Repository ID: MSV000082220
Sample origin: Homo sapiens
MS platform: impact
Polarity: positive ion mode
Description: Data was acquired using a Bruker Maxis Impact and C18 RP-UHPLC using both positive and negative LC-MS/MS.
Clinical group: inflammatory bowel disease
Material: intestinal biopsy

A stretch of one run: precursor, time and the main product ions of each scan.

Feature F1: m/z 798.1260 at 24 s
160.076|100
161.079|12
177.102|21
622.031|17

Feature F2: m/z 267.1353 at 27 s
120.080|22
136.064|9
137.045|4
140.017|100
149.005|4
166.032|14
172.951|5

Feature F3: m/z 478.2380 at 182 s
84.081|22
102.052|23
110.070|27
129.103|100
177.108|28

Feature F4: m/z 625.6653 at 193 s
393.971|5
455.988|4
475.995|6
477.989|8
540.008|18
541.009|6
558.019|7
622.030|100
623.033|84
624.034|14

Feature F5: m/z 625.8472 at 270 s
455.991|3
475.992|3
477.993|4
478.992|3
540.007|8
541.010|8
559.019|3
622.031|38
623.033|100
624.035|16

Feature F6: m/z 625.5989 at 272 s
393.971|5
413.978|4
475.996|4
477.991|8
540.008|18
541.010|4
558.017|7
622.031|100
623.034|54
624.035|9

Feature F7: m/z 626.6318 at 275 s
133.087|5
456.993|5
477.003|5
478.994|5
541.006|16
542.010|7
622.023|5
623.034|100
624.035|71
625.040|5

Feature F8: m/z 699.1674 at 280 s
73.029|13
87.046|8
89.061|54
102.068|42
124.082|44
133.086|100
144.078|8
146.094|20
177.114|41
221.137|11

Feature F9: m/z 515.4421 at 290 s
73.029|27
80.055|20
87.045|14
89.061|64
102.068|50
124.081|36
133.086|100
146.094|16
177.113|31
196.086|12

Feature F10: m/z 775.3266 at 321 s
110.072|3
136.079|4
299.142|16
300.138|4
313.156|100
314.159|23
315.158|3
475.172|28
476.167|6
775.321|5

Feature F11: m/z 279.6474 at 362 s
104.107|60
112.991|40
118.922|19
125.000|26
136.931|34
154.941|21
162.948|33
180.957|30
184.073|100
216.979|19

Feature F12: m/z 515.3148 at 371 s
86.097|7
104.107|58
146.981|16
184.074|7
313.274|30
459.249|100
460.251|14
478.330|18
485.776|6
515.316|6
